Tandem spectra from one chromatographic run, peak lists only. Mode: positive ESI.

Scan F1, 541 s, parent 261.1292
#M/Z | int
89.9690 | 9
90.9751 | 11
107.9650 | 9
118.9681 | 9
119.0540 | 14
134.9993 | 7
148.9459 | 16
182.8902 | 9
191.1086 | 9
191.1279 | 16
203.1354 | 6
216.1132 | 7
217.1286 | 15
242.1841 | 7
243.1628 | 8
261.1290 | 100

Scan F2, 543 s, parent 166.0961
#M/Z | int
110.1388 | 6
122.0652 | 4
123.9616 | 4
124.0868 | 64
125.0730 | 13
126.0684 | 5
139.0745 | 3
144.9477 | 6
150.0812 | 4
166.0967 | 100

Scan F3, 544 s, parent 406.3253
#M/Z | int
90.9770 | 17
130.0920 | 13
135.0016 | 10
140.1458 | 14
150.0861 | 15
164.0742 | 15
184.8881 | 10
192.1325 | 12
208.1533 | 13
221.1755 | 16
235.2178 | 6
238.1848 | 9
241.2137 | 17
242.8437 | 15
250.1729 | 13
257.0402 | 14
270.1510 | 8
271.0733 | 10
275.1739 | 12
276.8750 | 8
279.9236 | 13
281.2924 | 17
292.2238 | 21
303.8208 | 13
330.1581 | 12
337.0504 | 16
337.3278 | 9
359.9814 | 11
360.3282 | 18
361.3256 | 12
362.3694 | 12
365.6657 | 15
404.2127 | 7
404.3446 | 12
404.4246 | 14
406.3244 | 100

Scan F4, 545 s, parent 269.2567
#M/Z | int
97.0996 | 16
98.9816 | 16
124.0413 | 21
135.0017 | 19
175.1472 | 16
186.1118 | 21
191.1665 | 27
194.0804 | 12
200.9425 | 16
203.0533 | 20
208.0919 | 19
211.1328 | 25
213.1076 | 13
226.1322 | 18
226.2548 | 15
235.2117 | 22
238.1542 | 12
245.0049 | 14
252.1454 | 18
269.2562 | 100

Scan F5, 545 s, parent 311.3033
#M/Z | int
89.0568 | 24
99.0409 | 34
99.1161 | 16
104.9863 | 26
107.9733 | 32
158.9602 | 16
167.0545 | 22
169.1321 | 12
174.9920 | 24
176.0957 | 11
176.9568 | 8
184.8909 | 27
207.2050 | 30
209.1154 | 21
227.9446 | 12
230.1411 | 26
243.9418 | 27
246.0330 | 33
254.2333 | 38
268.2948 | 29
269.1650 | 18
271.1945 | 19
280.2664 | 18
282.1033 | 14
295.2838 | 16
309.2879 | 19
311.3061 | 100

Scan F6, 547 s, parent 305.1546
#M/Z | int
120.0680 | 19
139.9129 | 16
169.0391 | 15
187.0980 | 5
189.1432 | 8
200.8580 | 8
216.9267 | 14
228.1878 | 1
231.0741 | 15
235.1325 | 14
245.2258 | 4
247.2508 | 13
262.8356 | 6
287.1447 | 19
288.1563 | 14
291.9453 | 15
294.2667 | 1
298.9130 | 17
303.1282 | 13
305.1554 | 100

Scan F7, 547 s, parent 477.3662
#M/Z | int
95.0185 | 65
127.1428 | 45
133.0866 | 45
175.9533 | 46
195.0483 | 47
216.9225 | 51
222.1318 | 64
224.0770 | 44
250.8559 | 42
270.9687 | 53
271.1225 | 40
276.1346 | 58
281.2492 | 42
301.1963 | 76
311.9807 | 56
321.8589 | 63
325.0519 | 38
337.1673 | 53
339.9812 | 40
342.8607 | 37
343.2179 | 51
345.8787 | 55
347.1074 | 42
353.1302 | 47
365.1224 | 100
365.1528 | 46
381.3226 | 69
390.4772 | 38
415.2557 | 41
422.3433 | 54
435.3617 | 40
448.3167 | 45
462.4658 | 44
469.7542 | 58
474.3503 | 38
475.4031 | 47

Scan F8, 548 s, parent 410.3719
#M/Z | int
106.0647 | 17
107.9692 | 17
109.1022 | 16
149.1354 | 13
158.9628 | 16
161.1284 | 20
171.1628 | 20
184.8964 | 13
191.1776 | 19
199.1714 | 17
203.1725 | 14
209.0465 | 13
216.9180 | 13
224.0800 | 17
241.2293 | 19
252.0729 | 14
268.2526 | 14
309.2581 | 15
312.0229 | 22
315.2234 | 16
322.2835 | 14
327.2207 | 17
330.3029 | 14
338.3412 | 13
339.2808 | 13
339.3467 | 17
340.1456 | 14
367.3766 | 14
376.3221 | 40
391.3382 | 16
392.3102 | 21
392.3457 | 26
392.3811 | 23
394.3409 | 13
408.2431 | 17
410.3673 | 100

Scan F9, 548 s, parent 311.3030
#M/Z | int
90.9733 | 20
95.0844 | 29
107.9651 | 30
111.1217 | 40
140.1458 | 12
157.1307 | 36
158.9753 | 32
165.9182 | 19
174.9342 | 37
175.0341 | 21
193.9891 | 23
216.1515 | 19
228.8822 | 17
242.9306 | 17
243.0794 | 3
243.9388 | 16
255.1695 | 41
267.1824 | 15
269.1391 | 10
271.1684 | 28
278.1470 | 34
294.2804 | 22
295.0380 | 23
295.1781 | 35
301.7971 | 3
309.1673 | 35
309.2442 | 29
309.2756 | 24
309.3154 | 23
311.3067 | 100

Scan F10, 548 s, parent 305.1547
#M/Z | int
89.0812 | 4
197.1615 | 15
205.0301 | 14
216.8946 | 8
218.9902 | 9
235.2393 | 9
238.0715 | 10
251.1300 | 12
257.1551 | 9
287.1583 | 15
292.1628 | 8
301.2688 | 1
303.1317 | 12
303.1698 | 8
305.1524 | 100

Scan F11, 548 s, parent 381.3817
#M/Z | int
93.0731 | 34
126.0936 | 33
135.1150 | 34
139.0395 | 24
168.1279 | 28
184.2022 | 21
195.1705 | 33
199.1766 | 32
200.1065 | 28
206.9648 | 24
226.2459 | 29
242.0916 | 28
242.1380 | 40
243.9408 | 31
262.2558 | 33
275.2301 | 27
280.2166 | 41
283.2668 | 27
283.3136 | 25
303.3048 | 19
304.8303 | 31
318.2275 | 22
320.3248 | 32
321.3134 | 31
334.3186 | 32
337.8504 | 25
338.3001 | 24
338.3454 | 47
340.3525 | 21
340.3870 | 29
341.3714 | 32
364.3404 | 32
365.3496 | 26
373.2017 | 34
379.2407 | 23
381.3828 | 100

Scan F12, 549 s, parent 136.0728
#M/Z | int
117.9642 | 29
119.0572 | 5
136.0743 | 100

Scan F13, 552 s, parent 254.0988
#M/Z | int
119.0833 | 23
125.0266 | 15
171.9025 | 43
172.0921 | 100
173.1016 | 56
186.1150 | 44
194.0789 | 57
197.0891 | 35
198.0476 | 59
214.1162 | 57
219.1140 | 32
224.1010 | 42
238.0747 | 65
239.1188 | 55
239.1434 | 42
241.7949 | 24
252.2025 | 47
254.0990 | 92

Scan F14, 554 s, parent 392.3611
#M/Z | int
90.9771 | 19
107.0808 | 29
112.9464 | 19
158.0618 | 22
167.0291 | 23
171.1240 | 31
175.1079 | 38
182.8987 | 23
219.0346 | 27
224.0713 | 26
225.0843 | 27
226.9517 | 22
235.1297 | 26
242.8485 | 25
251.2436 | 32
253.0590 | 25
260.9569 | 39
261.8313 | 20
264.1495 | 34
274.1298 | 21
279.2426 | 20
305.8867 | 29
322.2497 | 44
323.2518 | 38
333.3163 | 27
337.1129 | 21
347.2597 | 29
347.3264 | 25
350.3620 | 32
375.3329 | 19
377.4042 | 19
389.4804 | 25
390.2381 | 23
390.3215 | 30
392.3583 | 100

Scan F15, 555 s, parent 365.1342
#M/Z | int
107.9673 | 8
126.1228 | 10
137.1332 | 12
140.1413 | 12
145.0317 | 13
151.0940 | 10
161.0201 | 9
163.0726 | 10
175.1448 | 12
184.8911 | 13
196.8603 | 6
223.9523 | 8
224.1993 | 11
226.9523 | 47
227.0034 | 12
235.0414 | 13
243.0958 | 9
284.0707 | 11
295.0964 | 11
297.1664 | 10
298.9821 | 11
299.1644 | 8
322.3446 | 10
324.1676 | 9
325.2030 | 10
337.3577 | 11
347.3079 | 12
362.7714 | 3
363.1918 | 7
363.2201 | 13
363.3238 | 9
365.1342 | 100

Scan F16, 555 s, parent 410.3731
#M/Z | int
107.9652 | 19
136.1176 | 19
140.1131 | 22
141.0229 | 19
142.1230 | 24
158.9630 | 21
169.1402 | 28
179.1192 | 21
180.1718 | 25
200.1714 | 25
203.8619 | 19
206.1449 | 21
243.9360 | 19
250.1737 | 24
267.2412 | 19
282.2775 | 24
285.1172 | 22
306.2798 | 25
329.1841 | 23
333.3164 | 20
338.3397 | 19
341.3057 | 20
348.3285 | 31
350.3416 | 20
358.3167 | 19
366.3511 | 21
368.2448 | 22
373.2175 | 20
376.3225 | 85
377.3180 | 26
393.3524 | 23
408.1925 | 20
408.2520 | 27
408.3196 | 20
408.3492 | 19
410.3730 | 100

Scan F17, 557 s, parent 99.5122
#M/Z | int
98.9857 | 25
99.0559 | 100
99.0906 | 28

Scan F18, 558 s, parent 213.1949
#M/Z | int
92.0518 | 35
98.0996 | 19
98.9818 | 30
100.0031 | 3
130.0855 | 25
145.0414 | 25
147.0934 | 3
155.0519 | 69
156.1183 | 35
170.1035 | 41
180.1772 | 3
184.1432 | 23
199.1096 | 8
213.1948 | 100

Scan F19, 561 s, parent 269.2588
#M/Z | int
101.0597 | 12
124.0727 | 13
133.9852 | 2
152.0512 | 15
153.1614 | 16
158.1520 | 19
172.0969 | 13
172.1191 | 17
186.1099 | 15
187.1202 | 14
188.1197 | 17
200.8529 | 7
201.1489 | 19
208.0937 | 9
212.0791 | 13
213.1082 | 12
225.2158 | 4
226.1477 | 16
227.1624 | 11
228.2605 | 13
229.1444 | 10
235.1148 | 12
251.1147 | 17
261.9860 | 2
269.2567 | 100

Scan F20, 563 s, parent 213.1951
#M/Z | int
99.0927 | 34
119.0596 | 38
132.9860 | 47
135.0991 | 26
154.0559 | 44
155.0545 | 40
169.0887 | 29
170.0907 | 29
170.1841 | 26
172.0749 | 24
183.8305 | 21
195.1202 | 32
196.0915 | 24
210.1149 | 20
213.1925 | 100

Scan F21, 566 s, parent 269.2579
#M/Z | int
98.1056 | 16
132.9861 | 17
155.0496 | 23
165.9340 | 2
186.1165 | 17
191.1259 | 22
223.0640 | 18
226.2557 | 22
230.0876 | 18
233.0678 | 18
239.2117 | 16
242.7672 | 2
258.0558 | 15
269.2577 | 100

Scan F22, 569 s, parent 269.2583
#M/Z | int
98.1037 | 12
109.0424 | 5
111.1173 | 11
113.1284 | 13
132.9862 | 10
133.0045 | 24
181.0646 | 10
186.1074 | 10
196.1362 | 14
213.1114 | 5
218.7733 | 2
225.1416 | 13
226.2497 | 13
239.2179 | 17
269.2595 | 100

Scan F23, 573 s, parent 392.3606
#M/Z | int
90.9755 | 20
98.9800 | 14
106.9495 | 13
107.9655 | 12
125.0670 | 18
125.1337 | 19
132.9862 | 18
133.0848 | 14
137.1243 | 12
149.0170 | 24
163.1950 | 15
195.1268 | 15
213.0389 | 14
224.0682 | 12
226.9501 | 15
227.1898 | 15
242.9316 | 18
250.2150 | 12
262.9431 | 15
264.9911 | 12
279.0972 | 13
311.2555 | 14
320.0721 | 12
323.0312 | 14
333.3391 | 14
335.0656 | 16
345.1299 | 16
350.3687 | 14
352.9898 | 12
373.2339 | 12
375.3303 | 15
376.2475 | 22
377.3242 | 13
390.2943 | 12
390.3296 | 17
392.3617 | 100

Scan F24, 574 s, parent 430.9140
#M/Z | int
90.9764 | 57
135.9998 | 22
150.9796 | 24
156.0565 | 29
158.9664 | 49
161.0206 | 34
178.9761 | 31
196.1057 | 26
198.0567 | 25
198.8689 | 22
213.1899 | 37
216.9248 | 32
226.9514 | 100
227.9517 | 28
228.9554 | 36
244.0827 | 39
294.1180 | 39
294.9266 | 25
300.9217 | 21
302.9600 | 35
322.3384 | 24
350.3316 | 24
355.2009 | 21
362.9254 | 45
365.1451 | 23
371.1666 | 50
383.2874 | 31
388.2859 | 27
390.2001 | 38
390.4043 | 27
391.3280 | 21
395.1761 | 21
428.2453 | 28
428.3564 | 21
429.3172 | 56
429.3940 | 22

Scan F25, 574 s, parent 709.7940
#M/Z | int
123.1137 | 14
156.9545 | 14
184.8944 | 10
195.1436 | 12
226.9537 | 11
268.9445 | 13
301.9711 | 12
302.1922 | 11
302.2164 | 12
325.8855 | 12
327.3228 | 11
412.8423 | 12
423.8911 | 10
439.1522 | 13
444.8105 | 10
456.3230 | 14
456.8625 | 10
573.6798 | 12
595.8038 | 11
602.3587 | 10
635.9467 | 12
643.3585 | 11
665.2565 | 13
668.5887 | 13
668.7275 | 10
677.5999 | 13
686.7985 | 63
687.1355 | 100
687.1985 | 12
687.4670 | 40
687.6617 | 12
687.8096 | 21
688.1454 | 22
689.4325 | 10
707.2697 | 13
707.4946 | 19

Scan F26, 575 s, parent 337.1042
#M/Z | int
95.0228 | 6
103.0665 | 4
111.1222 | 3
133.9878 | 4
135.0000 | 13
157.1314 | 3
179.0533 | 6
182.1848 | 6
183.1495 | 4
184.1680 | 5
185.1703 | 5
187.0935 | 5
193.0054 | 3
194.1866 | 4
199.1831 | 4
200.8646 | 4
213.1870 | 4
215.1073 | 6
218.1095 | 5
224.0751 | 6
226.9514 | 6
253.2243 | 4
254.1395 | 4
268.0520 | 4
268.0943 | 5
268.1236 | 7
268.9609 | 4
278.0653 | 5
293.2935 | 2
294.3090 | 4
319.2796 | 7
321.3006 | 4
322.2635 | 5
335.2150 | 6
335.2950 | 5
337.1049 | 100

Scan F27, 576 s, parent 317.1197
#M/Z | int
80.9465 | 26
98.9643 | 11
105.0337 | 18
148.9297 | 12
150.9748 | 9
165.1566 | 12
175.1139 | 7
190.1024 | 14
190.9174 | 21
203.0601 | 18
206.8942 | 13
215.1219 | 26
227.1240 | 13
229.0186 | 2
230.1544 | 22
248.0342 | 6
252.9935 | 4
259.0824 | 16
260.0562 | 14
299.2067 | 9
314.7627 | 20
315.1826 | 17
315.3414 | 10
317.1211 | 100

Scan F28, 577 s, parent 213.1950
#M/Z | int
83.0855 | 38
92.0540 | 37
152.0590 | 26
152.9379 | 30
155.0524 | 33
156.1088 | 38
168.0771 | 25
170.1870 | 38
195.1242 | 27
196.0891 | 20
213.1942 | 100

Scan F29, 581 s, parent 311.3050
#M/Z | int
97.1021 | 22
107.9698 | 32
109.8934 | 9
143.1184 | 30
148.0867 | 25
158.9712 | 8
162.0998 | 18
174.9378 | 34
176.0387 | 28
183.1470 | 24
193.2072 | 16
197.1039 | 24
226.9504 | 21
238.2262 | 18
242.1300 | 20
242.8421 | 14
243.9370 | 20
248.1502 | 14
256.1632 | 19
258.8043 | 19
267.1611 | 49
271.2517 | 3
294.2444 | 19
309.2878 | 11
311.3049 | 100

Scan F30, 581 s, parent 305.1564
#M/Z | int
106.1472 | 2
157.0244 | 9
158.9586 | 15
207.1318 | 21
245.1122 | 15
249.1326 | 20
260.0981 | 13
280.1282 | 12
303.1853 | 10
305.1579 | 100

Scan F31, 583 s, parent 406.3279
#M/Z | int
91.1218 | 11
133.1539 | 2
135.0025 | 23
174.0161 | 25
179.1227 | 21
180.1353 | 7
189.1498 | 14
198.0822 | 18
201.0002 | 21
202.0388 | 18
212.2333 | 20
239.1201 | 28
243.1025 | 20
257.1662 | 15
287.0488 | 21
320.8557 | 22
337.1046 | 18
338.1010 | 22
350.3359 | 24
360.3234 | 30
361.3204 | 18
361.3809 | 14
362.3226 | 15
363.3072 | 15
363.3413 | 11
377.2284 | 12
402.0797 | 23
406.3275 | 100

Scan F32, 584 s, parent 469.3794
#M/Z | int
133.0828 | 29
191.1155 | 18
195.1716 | 15
216.9251 | 15
219.1769 | 15
232.8924 | 13
254.1367 | 21
283.1781 | 21
287.1708 | 13
288.1769 | 14
298.8495 | 15
333.1184 | 14
336.9175 | 13
339.3524 | 16
345.2636 | 16
354.7857 | 18
366.1397 | 19
380.3433 | 15
397.3138 | 20
414.3836 | 14
421.2802 | 16
421.3495 | 17
421.9742 | 22
425.3831 | 13
437.7987 | 18
450.7939 | 20
459.8514 | 14
466.3719 | 18
466.5237 | 18
467.3510 | 11
467.4071 | 14
467.4230 | 14
467.4305 | 24
467.4803 | 16
467.5362 | 12
469.3765 | 100

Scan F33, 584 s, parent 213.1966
#M/Z | int
95.0869 | 19
98.0566 | 40
153.1620 | 19
169.0918 | 25
177.1034 | 10
184.0091 | 35
196.0921 | 27
213.1956 | 100

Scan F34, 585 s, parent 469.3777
#M/Z | int
86.0954 | 11
90.9795 | 11
106.9497 | 8
126.1056 | 9
132.0664 | 8
150.9848 | 11
174.9379 | 7
197.0483 | 9
210.1185 | 9
224.0665 | 6
226.9446 | 7
239.0955 | 7
276.0174 | 7
279.8989 | 10
287.1785 | 16
288.1784 | 8
302.0131 | 7
303.9095 | 10
314.8549 | 8
316.9539 | 8
336.9286 | 8
343.1390 | 9
354.8719 | 8
368.8841 | 9
385.2056 | 8
394.2644 | 7
401.9881 | 7
409.2395 | 6
452.2853 | 7
466.4441 | 7
466.4713 | 7
466.5389 | 8
467.1903 | 11
467.3588 | 9
467.3967 | 9
469.3791 | 100

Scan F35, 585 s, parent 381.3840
#M/Z | int
123.0808 | 15
142.1165 | 13
167.1481 | 17
171.1379 | 20
185.8883 | 14
193.1991 | 24
196.2063 | 19
203.1510 | 16
208.2006 | 14
226.9476 | 20
231.9710 | 17
236.2359 | 16
240.0526 | 20
240.9869 | 20
259.1372 | 14
267.1645 | 12
289.1141 | 20
303.2928 | 14
304.3082 | 18
312.1056 | 12
313.1602 | 14
315.1230 | 13
317.2831 | 15
319.2659 | 11
321.3235 | 14
336.3522 | 16
336.8994 | 16
337.3228 | 11
338.3450 | 29
346.1213 | 15
348.1809 | 19
353.3343 | 16
364.3350 | 18
365.3261 | 11
379.3592 | 18
381.3837 | 100

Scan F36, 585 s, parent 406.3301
#M/Z | int
129.0993 | 16
135.0488 | 15
163.1471 | 18
165.0138 | 11
179.0934 | 17
184.8786 | 16
196.9757 | 15
199.0095 | 12
206.1460 | 19
212.0712 | 16
225.0765 | 15
231.2086 | 21
236.1198 | 16
239.0894 | 27
249.0752 | 15
250.1809 | 17
257.1471 | 15
270.9841 | 37
280.2416 | 17
288.1548 | 12
292.1680 | 11
331.2957 | 13
334.1643 | 13
348.3664 | 19
350.2727 | 16
351.2520 | 14
360.3269 | 30
362.2243 | 24
362.3416 | 20
363.3035 | 20
365.1400 | 12
365.3489 | 17
401.7569 | 13
404.3438 | 14
404.7353 | 19
406.3261 | 100

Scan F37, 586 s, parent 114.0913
#M/Z | int
113.0738 | 10
113.1023 | 9
114.0909 | 100
114.4075 | 5

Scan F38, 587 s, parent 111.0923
#M/Z | int
108.5222 | 33
111.0914 | 100

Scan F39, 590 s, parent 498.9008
#M/Z | int
90.9777 | 20
129.1039 | 17
152.0520 | 21
158.9615 | 16
176.0759 | 18
177.1168 | 15
184.8898 | 13
211.0477 | 24
216.1384 | 15
226.9523 | 100
228.9559 | 18
267.2817 | 21
294.9437 | 12
301.2088 | 24
311.0039 | 12
325.2801 | 16
325.3160 | 17
362.9266 | 47
364.8477 | 14
366.1363 | 15
368.1401 | 16
369.9467 | 12
386.0609 | 18
388.8473 | 12
391.3644 | 19
429.3456 | 15
430.9030 | 24
430.9579 | 28
438.4608 | 15
451.2039 | 13
455.3672 | 21
470.2747 | 19
495.8398 | 18
496.2117 | 13
496.2427 | 14
496.2914 | 17

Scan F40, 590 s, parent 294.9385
#M/Z | int
90.9774 | 36
91.1105 | 7
113.1288 | 15
140.1445 | 10
158.9649 | 37
159.9782 | 14
164.1519 | 13
165.1570 | 10
172.0855 | 9
175.1064 | 11
176.9661 | 7
177.0454 | 10
182.1826 | 10
182.8944 | 10
185.0112 | 14
188.1424 | 9
226.9525 | 100
227.2205 | 4
228.9590 | 7
235.1434 | 8
235.1830 | 13
237.1109 | 12
238.0424 | 12
256.8318 | 6
265.2496 | 13
275.9483 | 10
276.1795 | 13
277.0624 | 7
277.1981 | 6
277.2511 | 10
281.1212 | 8
293.1002 | 13

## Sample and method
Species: Pan troglodytes
Acquired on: maXis
Study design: Skin swabs from Hadza people and from chimpanzees, plus environmental items such as repellents, were profiled by untargeted LC-MS/MS. The design compares skin of different body sites and species against control blanks.
Preparation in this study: Skin swabs extracted; C18 reversed-phase LC-MS/MS, positive mode, maXis qTOF.
Run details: method: C18 reversed-phase, positive mode, maXis; material: skin swab
Dataset: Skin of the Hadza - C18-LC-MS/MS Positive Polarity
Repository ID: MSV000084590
